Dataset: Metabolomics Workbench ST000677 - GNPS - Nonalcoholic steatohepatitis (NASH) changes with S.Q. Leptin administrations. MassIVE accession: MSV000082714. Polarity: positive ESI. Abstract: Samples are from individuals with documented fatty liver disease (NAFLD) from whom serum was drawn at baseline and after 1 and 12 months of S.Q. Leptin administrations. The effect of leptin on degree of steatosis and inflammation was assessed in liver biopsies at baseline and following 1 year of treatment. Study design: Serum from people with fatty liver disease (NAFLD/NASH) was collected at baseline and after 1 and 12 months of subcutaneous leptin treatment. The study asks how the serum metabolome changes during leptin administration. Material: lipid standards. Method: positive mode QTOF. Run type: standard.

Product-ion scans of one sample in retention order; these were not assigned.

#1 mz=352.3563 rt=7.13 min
strong (>30%): 74.098 352.359
weak (<5%): 279.095

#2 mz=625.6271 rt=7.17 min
strong (>30%): 534.525 625.618
medium (5-30%): 74.098 264.273 552.522 552.544
weak (<5%): 516.516

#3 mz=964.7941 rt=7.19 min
strong (>30%): 574.518 964.796
medium (5-30%): 413.266

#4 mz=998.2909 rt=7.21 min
strong (>30%): 998.291
medium (5-30%): 281.051 355.071 371.102 429.088 445.121 503.109 963.252
weak (<5%): 341.019 519.139

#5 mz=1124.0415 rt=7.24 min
strong (>30%): 559.519 571.417 571.446 572.423 572.461 574.501 574.524 575.509 576.517 1032.839

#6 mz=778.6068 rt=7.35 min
strong (>30%): 579.537 720.556 778.607
weak (<5%): 743.623

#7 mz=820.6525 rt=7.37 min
strong (>30%): 762.602
medium (5-30%): 184.074 820.657

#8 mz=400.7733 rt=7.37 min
strong (>30%): 309.212
medium (5-30%): 309.236 327.233

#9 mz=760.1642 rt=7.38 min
strong (>30%): 579.533
medium (5-30%): 281.062 355.066 355.080 371.113 429.076 492.356 603.885

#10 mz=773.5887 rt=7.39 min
strong (>30%): 762.601
medium (5-30%): 184.073 601.516 725.512 763.603 773.586

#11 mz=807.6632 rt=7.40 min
strong (>30%): 579.533 720.548 807.657

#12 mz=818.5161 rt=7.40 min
strong (>30%): 758.499 818.521
medium (5-30%): 715.466
weak (<5%): 445.201

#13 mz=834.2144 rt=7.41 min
strong (>30%): 834.216
medium (5-30%): 267.002 281.050 341.015 355.073 371.103 429.087 445.116
weak (<5%): 297.083 445.143

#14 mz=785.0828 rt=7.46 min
strong (>30%): 601.517 725.510 726.509 785.083
medium (5-30%): 146.981 579.535 580.539 602.521
weak (<5%): 455.253

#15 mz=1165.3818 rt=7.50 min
strong (>30%): 784.577 1165.376
medium (5-30%): 725.512 785.586

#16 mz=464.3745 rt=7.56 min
strong (>30%): 74.098 464.375
medium (5-30%): 341.024 343.018 431.084 447.132
weak (<5%): 223.069 382.403 429.105 447.112

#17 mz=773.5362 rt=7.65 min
strong (>30%): 773.541
medium (5-30%): 111.092 762.595
weak (<5%): 184.073 685.418 686.442 725.505 763.612

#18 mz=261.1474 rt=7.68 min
strong (>30%): 98.975 99.978 140.003 159.036 160.041 201.067
medium (5-30%): 158.998 201.102 244.125 244.163

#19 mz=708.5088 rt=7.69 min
strong (>30%): 663.455 708.511
medium (5-30%): 495.269 551.333 607.391

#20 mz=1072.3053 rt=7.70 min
strong (>30%): 1072.313
medium (5-30%): 355.070 371.102 429.089 445.121 1037.273
weak (<5%): 281.051 341.018 503.106 519.141

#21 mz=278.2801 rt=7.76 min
strong (>30%): 98.975 149.023 158.010 205.085
medium (5-30%): 218.035 243.121 260.157 261.237

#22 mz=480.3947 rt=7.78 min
strong (>30%): 88.112 480.394
medium (5-30%): 89.116 167.995 281.053 462.238 463.139 463.372
weak (<5%): 90.121

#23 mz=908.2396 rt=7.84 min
strong (>30%): 908.238
medium (5-30%): 355.070 371.100 429.090 445.120
weak (<5%): 267.000 281.049 297.088 341.015 519.132

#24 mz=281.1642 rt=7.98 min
strong (>30%): 149.023 150.027 151.028
medium (5-30%): 206.090 207.092 281.164

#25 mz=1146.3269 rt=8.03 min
strong (>30%): 1146.327
medium (5-30%): 355.069 371.100 429.089 445.121 1111.283
weak (<5%): 281.051 341.019 503.108 519.140

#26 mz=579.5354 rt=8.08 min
strong (>30%): 301.141 579.532

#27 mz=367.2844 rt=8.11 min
strong (>30%): 88.113 89.116
medium (5-30%): 322.308

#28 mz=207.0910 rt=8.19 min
strong (>30%): 149.017 151.027 165.964 189.089
medium (5-30%): 124.936 143.082 150.021 164.953 172.106
weak (<5%): 161.134

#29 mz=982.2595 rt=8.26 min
strong (>30%): 982.259
medium (5-30%): 355.071 371.102 429.088 445.120
weak (<5%): 281.054 297.084 341.017 503.105 519.140

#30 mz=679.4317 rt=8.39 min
strong (>30%): 511.243 567.304 623.369 679.431
medium (5-30%): 455.179
weak (<5%): 581.549
